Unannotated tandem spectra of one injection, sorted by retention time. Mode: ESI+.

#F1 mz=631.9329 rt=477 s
> 50 %: [117.0945 175.1381]
15–50 %: [157.1262 233.1774 313.1985 491.2828 549.3264 605.4060 607.3681 630.3773]

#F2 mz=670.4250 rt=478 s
> 50 %: [670.4224]
15–50 %: [131.0733 634.4104 634.9059]
≤ 15 %: [117.0947 175.1369 635.4060 638.3802 667.4142 667.9209]

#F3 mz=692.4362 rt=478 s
> 50 %: [692.4318]
15–50 %: [131.0739 656.4296 689.4367]
≤ 15 %: [175.1376 189.1181 656.9321 657.4297 689.9359 690.4241]

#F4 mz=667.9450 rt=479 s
> 50 %: [131.0731 634.4075 634.9138]
15–50 %: [117.0949 367.1923 405.2148 635.4074 664.4130 664.9161 665.4260]

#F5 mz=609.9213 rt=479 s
> 50 %: [117.0944 583.3940 583.8946]
15–50 %: [87.0486 131.0720 175.1369 313.2008 389.2492 607.0439 607.3858]

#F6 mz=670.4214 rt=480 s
> 50 %: [670.4228]
15–50 %: [131.0755 634.4070 634.9158]
≤ 15 %: [103.0797 117.0971 635.4164 667.4128 667.9083 668.4201]

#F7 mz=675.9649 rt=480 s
> 50 %: [103.0411 117.0947 131.0742 642.4282 672.4519 674.4252]
15–50 %: [673.4121 673.7401]

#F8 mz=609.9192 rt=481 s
> 50 %: [117.0949 175.1354 389.2183 583.3983 583.9076]
15–50 %: [99.0861 313.2009 447.2672 505.2960 608.4087]

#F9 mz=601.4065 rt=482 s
> 50 %: [337.2081]
15–50 %: [319.1958 338.2112 598.3793]
≤ 15 %: [325.2171 355.2165 447.2631 505.2984 561.8738 563.3435]

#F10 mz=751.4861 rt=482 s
> 50 %: [751.4850]
≤ 15 %: [117.0951 157.1067 157.1273 175.1363 186.1238 389.2548 435.2211 551.2978 667.3781]

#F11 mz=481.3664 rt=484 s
> 50 %: [479.3152 481.3680]
≤ 15 %: [107.0876 165.0941 451.3542]

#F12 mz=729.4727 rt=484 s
> 50 %: [729.4727]
≤ 15 %: [117.0956 157.1057 175.1365 186.1270 233.1799 389.2538 507.2801 623.3612 700.4672]

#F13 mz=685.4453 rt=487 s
> 50 %: [685.4458]
≤ 15 %: [103.0439 117.0958 157.1247 175.1366 233.1781 361.1839 535.3144 593.3521 651.3964]

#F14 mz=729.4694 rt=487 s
> 50 %: [729.4718]
≤ 15 %: [99.0850 117.0952 157.1066 175.1367 233.1753 389.2539 565.3264 623.3655 681.4017]

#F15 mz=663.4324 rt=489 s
> 50 %: [663.4326]
≤ 15 %: [103.0443 117.0952 175.1375 233.1786 389.2565 433.2409 491.2868 549.3320 607.3657]

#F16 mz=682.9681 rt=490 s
> 50 %: [175.1364 679.4541 679.9607]
15–50 %: [117.0951 157.1066 313.2053 477.2654 535.3030 593.3511 656.4484]

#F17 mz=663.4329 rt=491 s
> 50 %: [663.4332]
≤ 15 %: [117.0950 157.1229 175.1372 433.2385 447.2960 491.2802 549.3289 634.4288 634.9288]

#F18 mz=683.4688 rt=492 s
> 50 %: [117.0963 175.1338 679.9556]
15–50 %: [99.0834 131.0754 233.1786 505.3427 593.3507 680.0921 681.4747]

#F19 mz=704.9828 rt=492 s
> 50 %: [117.0953 701.4703 701.9735]
15–50 %: [108.0914 131.0743 184.0784 233.1768 463.2520 700.9750 703.4355]

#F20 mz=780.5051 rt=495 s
> 50 %: [780.5066]
≤ 15 %: [99.0859 117.0944 157.1081 175.1375 186.1279 233.1785 389.2543 609.3521 725.4274]

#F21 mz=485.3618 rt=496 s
> 50 %: [485.3613]
15–50 %: [483.3826]

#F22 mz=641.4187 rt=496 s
> 50 %: [641.4176]
≤ 15 %: [117.0945 175.1342 389.2171 389.2532 447.2553 447.2914 505.2990 612.4170 621.3811]

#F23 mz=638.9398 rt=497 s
> 50 %: [117.0956 175.1354 581.2408 612.4139 635.4210]
15–50 %: [389.2497 525.1755 612.9130 635.7347 637.3049]

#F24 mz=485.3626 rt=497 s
> 50 %: [485.3626]
15–50 %: [483.3788]

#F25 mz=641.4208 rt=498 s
> 50 %: [641.4189]
≤ 15 %: [117.0945 175.1361 389.2548 447.2851 448.2718 505.3008 563.3404 612.4130 612.9188]

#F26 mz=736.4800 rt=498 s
> 50 %: [736.4800]
≤ 15 %: [117.0951 157.1083 157.1261 175.1367 233.1797 389.2546 447.2923 521.2959 637.3698]

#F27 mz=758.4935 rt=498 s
> 50 %: [758.4912]
≤ 15 %: [117.0949 157.1090 175.1364 186.1292 233.1734 389.2538 447.2943 681.4047 739.4483]

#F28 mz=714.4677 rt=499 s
> 50 %: [714.4659]
≤ 15 %: [117.0945 175.1367 186.1278 389.2568 419.2286 477.2681 535.3123 651.3926 709.4407]

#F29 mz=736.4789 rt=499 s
> 50 %: [736.4789]
≤ 15 %: [81.0355 117.0950 157.1074 157.1262 175.1363 389.2549 463.2522 505.3315 695.4247]

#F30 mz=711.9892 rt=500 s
> 50 %: [117.0950 175.1362]
15–50 %: [103.0433 233.1800 389.2510 593.3564 651.3943 708.4714 708.9729 709.4346]

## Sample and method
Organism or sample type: Mus musculus
Mass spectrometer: impact
Treatment: Trypanosoma cruzi infection (CL+Luc)
Infection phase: post
Method: LC-MS C18 positive ESI, maXis Impact
Latitude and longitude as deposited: 32.84 N, 117.26 W
Time: day 21 post-infection
Extract: 50% methanol
Material: feces
Health: Chagas disease (infected)
